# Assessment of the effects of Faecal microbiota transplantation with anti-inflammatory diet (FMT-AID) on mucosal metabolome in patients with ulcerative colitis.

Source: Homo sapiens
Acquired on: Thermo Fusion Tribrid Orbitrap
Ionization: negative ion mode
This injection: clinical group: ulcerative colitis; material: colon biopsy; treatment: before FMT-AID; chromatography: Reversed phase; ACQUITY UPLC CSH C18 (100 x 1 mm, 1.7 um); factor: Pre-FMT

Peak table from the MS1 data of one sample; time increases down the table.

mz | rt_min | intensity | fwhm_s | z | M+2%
265.9891 | 2.32 | 2.7e4 | 16 | - | -
292.0004 | 2.32 | 2.7e4 | 16 | - | -
432.0300 | 2.32 | 2.6e4 | 9 | - | -
260.0456 | 2.32 | 2.6e4 | 14 | - | -
338.0062 | 2.32 | 2.2e4 | 14 | - | -
431.0954 | 2.32 | 2.0e4 | 9 | - | -
353.0789 | 2.32 | 1.8e4 | 10 | - | -
316.1097 | 2.32 | 1.7e4 | 9 | - | -
437.9436 | 2.32 | 1.6e4 | 12 | - | -
128.0716 | 2.32 | 1.4e4 | 12 | - | -
151.0226 | 2.32 | 1.3e4 | 30 | - | -
396.0763 | 2.32 | 1.3e4 | 9 | - | -
104.9280 | 2.32 | 1.2e4 | 14 | - | -
394.9691 | 2.32 | 1.2e4 | 9 | - | -
523.0331 | 2.32 | 1.1e4 | 9 | - | -
321.0157 | 2.35 | 2.1e5 | 17 | 1 | -
129.9757 | 2.35 | 1.5e5 | 44 | - | -
213.0100 | 2.35 | 6.1e4 | 12 | - | -
326.9723 | 2.35 | 6.1e4 | 17 | - | -
152.9862 | 2.35 | 5.5e4 | 80 | - | -
103.9201 | 2.35 | 5.3e4 | 110 | - | -
280.0139 | 2.35 | 4.1e4 | 17 | - | -
317.0212 | 2.35 | 4.1e4 | 14 | - | -
324.9927 | 2.35 | 3.5e4 | 16 | - | -
423.0954 | 2.35 | 2.9e4 | 10 | - | -
346.9407 | 2.35 | 2.8e4 | 19 | - | -
145.0141 | 2.35 | 2.6e4 | 122 | - | -
476.1107 | 2.35 | 2.5e4 | 10 | - | -
428.0870 | 2.35 | 2.3e4 | 10 | - | -
138.9874 | 2.35 | 2.0e4 | 110 | - | -
177.0212 | 2.35 | 2.0e4 | 78 | - | -
198.0748 | 2.35 | 1.9e4 | 10 | - | -
378.9438 | 2.35 | 1.7e4 | 12 | - | -
248.9220 | 2.35 | 1.5e4 | 14 | - | -
187.8887 | 2.35 | 1.5e4 | 120 | - | -
522.9959 | 2.35 | 1.5e4 | 9 | - | -
377.0900 | 2.35 | 1.4e4 | 7 | - | -
100.9259 | 2.35 | 1.4e4 | 97 | - | -
273.0149 | 2.35 | 1.4e4 | 12 | - | -
346.0238 | 2.35 | 1.3e4 | 10 | - | -
325.0893 | 2.35 | 1.2e4 | 12 | - | -
189.0405 | 2.37 | 2.2e5 | 16 | 1 | -
88.0403 | 2.37 | 1.2e5 | 12 | - | -
198.0384 | 2.37 | 8.1e4 | 14 | - | -
181.9377 | 2.37 | 7.6e4 | 44 | - | -
201.9062 | 2.37 | 6.2e4 | 51 | - | -
370.9983 | 2.37 | 5.3e4 | 16 | - | -
389.0034 | 2.37 | 4.6e4 | 17 | - | -
143.0349 | 2.37 | 3.9e4 | 14 | - | -
215.0286 | 2.37 | 3.9e4 | 12 | - | -
285.0315 | 2.37 | 3.1e4 | 12 | - | -
342.9977 | 2.37 | 3.0e4 | 16 | - | -
264.9813 | 2.37 | 2.8e4 | 16 | - | -
292.9264 | 2.37 | 2.4e4 | 12 | - | -
174.0020 | 2.37 | 2.3e4 | 30 | - | -
456.9910 | 2.37 | 2.2e4 | 14 | - | -
394.9598 | 2.37 | 2.2e4 | 16 | - | -
360.0633 | 2.37 | 2.0e4 | 7 | - | -
290.9293 | 2.37 | 2.0e4 | 12 | - | -
115.0208 | 2.37 | 1.9e4 | 42 | - | -
229.0331 | 2.37 | 1.8e4 | 9 | - | -
414.9285 | 2.37 | 1.8e4 | 14 | - | -
283.9750 | 2.37 | 1.6e4 | 10 | - | -
188.0096 | 2.37 | 1.5e4 | 9 | - | -
410.9854 | 2.37 | 1.4e4 | 10 | - | -
267.9899 | 2.37 | 1.2e4 | 12 | - | -
112.0404 | 2.37 | 1.1e4 | 23 | - | -
98.9643 | 2.37 | 1.1e4 | 18 | - | -
99.0451 | 2.37 | 1.0e4 | 9 | - | -
175.0247 | 2.40 | 4.9e4 | 16 | - | -
231.0149 | 2.40 | 3.1e4 | 30 | - | -
207.9188 | 2.40 | 2.7e4 | 55 | - | -
229.9763 | 2.40 | 2.6e4 | 12 | - | -
391.0224 | 2.40 | 2.2e4 | 12 | - | -
238.9129 | 2.40 | 2.2e4 | 55 | - | -
346.0061 | 2.40 | 2.0e4 | 16 | - | -
438.9860 | 2.40 | 1.7e4 | 14 | - | -
345.0160 | 2.40 | 1.5e4 | 12 | - | -
175.9687 | 2.40 | 1.4e4 | 25 | - | -
268.0444 | 2.40 | 1.1e4 | 7 | - | -
213.0018 | 2.40 | 1.1e4 | 10 | - | -
199.9813 | 2.43 | 1.6e5 | 28 | - | -
159.9390 | 2.43 | 1.2e5 | 82 | - | -
171.9468 | 2.43 | 1.0e5 | 64 | - | -
161.9355 | 2.43 | 6.1e4 | 73 | - | -
252.9165 | 2.43 | 5.9e4 | 45 | - | -
212.9806 | 2.43 | 3.6e4 | 36 | - | -
194.9274 | 2.43 | 2.4e4 | 101 | - | -
103.0036 | 2.43 | 2.3e4 | 100 | - | -
212.9737 | 2.43 | 1.8e4 | 12 | - | -
274.9738 | 2.43 | 1.8e4 | 12 | - | -
214.8801 | 2.43 | 1.6e4 | 28 | - | -
104.0208 | 2.43 | 1.5e4 | 36 | - | -
662.1032 | 2.43 | 1.4e4 | 16 | - | -
215.9367 | 2.43 | 1.3e4 | 36 | - | -
259.9339 | 2.43 | 1.2e4 | 19 | - | -
242.8877 | 2.43 | 1.1e4 | 9 | - | -
214.9288 | 2.46 | 5.9e4 | 36 | - | -
187.8610 | 2.46 | 5.0e4 | 26 | - | -
189.8581 | 2.46 | 3.0e4 | 26 | - | -
203.9461 | 2.46 | 1.9e4 | 70 | - | -
187.8733 | 2.46 | 1.3e4 | 16 | - | -
402.0115 | 2.46 | 1.2e4 | 19 | - | -
202.0721 | 2.46 | 1.1e4 | 19 | - | -
199.8050 | 2.49 | 1.1e5 | 19 | - | -
204.9424 | 2.49 | 4.2e4 | 50 | - | -
222.8299 | 2.49 | 2.8e4 | 17 | - | -
142.9248 | 2.49 | 2.3e4 | 91 | - | -
272.9609 | 2.49 | 2.1e4 | 42 | - | -
112.0152 | 2.49 | 2.0e4 | 162 | - | -
292.9090 | 2.49 | 1.2e4 | 19 | - | -
137.8918 | 2.49 | 1.1e4 | 10 | - | -
195.8109 | 2.52 | 1.8e5 | 21 | - | -
259.8164 | 2.52 | 8.2e4 | 89 | - | -
275.8455 | 2.52 | 7.6e4 | 19 | - | -
277.8425 | 2.52 | 7.5e4 | 16 | - | -
233.9030 | 2.52 | 4.1e4 | 28 | - | -
244.9618 | 2.52 | 3.3e4 | 43 | - | -
224.8270 | 2.52 | 3.1e4 | 16 | - | -
157.8628 | 2.52 | 2.4e4 | 95 | - | -
285.8744 | 2.52 | 2.4e4 | 28 | - | -
337.8540 | 2.52 | 2.4e4 | 23 | - | -
228.0644 | 2.52 | 2.1e4 | 124 | - | -
201.8020 | 2.52 | 2.0e4 | 42 | - | -
258.8191 | 2.52 | 1.8e4 | 85 | - | -
299.8292 | 2.52 | 1.7e4 | 73 | - | -
243.8996 | 2.52 | 1.5e4 | 9 | - | -
253.8269 | 2.52 | 1.5e4 | 76 | - | -
287.8715 | 2.52 | 1.5e4 | 21 | - | -
227.0175 | 2.52 | 1.4e4 | 28 | - | -
215.8864 | 2.52 | 1.4e4 | 28 | - | -
256.8936 | 2.52 | 1.4e4 | 28 | - | -
372.2258 | 2.52 | 1.3e4 | 48 | - | -
267.9081 | 2.52 | 1.3e4 | 26 | - | -
209.9190 | 2.52 | 1.2e4 | 26 | - | -
266.9892 | 2.52 | 1.1e4 | 24 | - | -
305.9320 | 2.55 | 8.2e4 | 31 | - | -
116.9300 | 2.55 | 7.6e4 | 108 | - | -
172.9622 | 2.55 | 6.9e4 | 38 | - | -
252.9969 | 2.55 | 3.8e4 | 28 | - | -
263.8525 | 2.55 | 3.7e4 | 76 | - | -
234.9626 | 2.55 | 3.5e4 | 36 | - | -
335.8570 | 2.55 | 3.1e4 | 28 | - | -
247.9627 | 2.55 | 2.2e4 | 7 | - | -
179.9093 | 2.55 | 1.9e4 | 92 | - | -
174.9589 | 2.55 | 1.7e4 | 35 | - | -
115.0060 | 2.55 | 1.5e4 | 17 | - | -
301.8265 | 2.55 | 1.5e4 | 24 | - | -
157.8720 | 2.55 | 1.4e4 | 7 | - | -
216.9287 | 2.55 | 1.3e4 | 40 | - | -
235.9003 | 2.55 | 1.3e4 | 17 | - | -
197.8898 | 2.55 | 1.3e4 | 54 | - | -
228.9841 | 2.55 | 1.1e4 | 16 | - | -
328.9220 | 2.55 | 1.1e4 | 10 | - | -
251.8224 | 2.55 | 1.0e4 | 14 | - | -
277.9370 | 2.58 | 6.5e4 | 33 | - | -
216.0337 | 2.58 | 2.4e4 | 14 | - | -
136.8630 | 2.58 | 2.2e4 | 92 | - | -
320.0926 | 2.58 | 2.1e4 | 14 | - | -
279.8396 | 2.58 | 2.0e4 | 19 | - | -
295.9030 | 2.58 | 1.9e4 | 30 | - | -
115.0057 | 2.58 | 1.9e4 | 12 | - | -
124.8945 | 2.58 | 1.4e4 | 83 | - | -
204.9730 | 2.58 | 1.3e4 | 23 | - | -
311.8884 | 2.58 | 1.2e4 | 23 | - | -
237.8977 | 2.58 | 1.0e4 | 23 | - | -
243.9318 | 2.61 | 4.8e4 | 30 | - | -
250.9788 | 2.61 | 4.3e4 | 40 | - | -
554.1242 | 2.61 | 4.2e4 | 43 | - | -
134.8659 | 2.61 | 3.1e4 | 92 | - | -
391.0165 | 2.61 | 2.7e4 | 64 | - | -
355.9145 | 2.61 | 2.7e4 | 35 | - | -
232.0286 | 2.61 | 2.2e4 | 12 | - | -
256.9094 | 2.61 | 2.1e4 | 24 | - | -
167.8365 | 2.61 | 2.1e4 | 85 | - | -
231.8538 | 2.61 | 1.4e4 | 80 | - | -
298.8519 | 2.61 | 1.4e4 | 14 | - | -
159.8600 | 2.61 | 1.1e4 | 10 | - | -
261.8512 | 2.63 | 7.5e4 | 94 | - | -
234.9532 | 2.63 | 4.7e4 | 43 | - | -
254.9217 | 2.63 | 2.8e4 | 38 | - | -
309.8797 | 2.63 | 2.6e4 | 90 | - | -
260.9342 | 2.63 | 1.7e4 | 31 | - | -
157.8718 | 2.63 | 1.7e4 | 19 | - | -
361.0912 | 2.63 | 1.5e4 | 12 | - | -
345.8857 | 2.63 | 1.4e4 | 17 | - | -
312.9495 | 2.63 | 1.4e4 | 28 | - | -
262.9120 | 2.63 | 1.3e4 | 87 | - | -
297.9005 | 2.63 | 1.3e4 | 23 | - | -
143.9326 | 2.66 | 6.5e4 | 95 | - | -
327.9141 | 2.66 | 2.8e4 | 26 | - | -
205.9327 | 2.66 | 2.3e4 | 99 | - | -
336.0607 | 2.66 | 1.9e4 | 35 | - | -
383.1149 | 2.69 | 1.6e5 | 24 | 1 | -
194.9243 | 2.69 | 3.5e4 | 94 | - | -
299.9193 | 2.69 | 3.0e4 | 92 | - | -
451.1023 | 2.69 | 1.9e4 | 21 | - | -
291.8747 | 2.69 | 1.8e4 | 99 | - | -
142.9362 | 2.69 | 1.7e4 | 90 | - | -
96.9612 | 2.69 | 1.7e4 | 19 | - | -
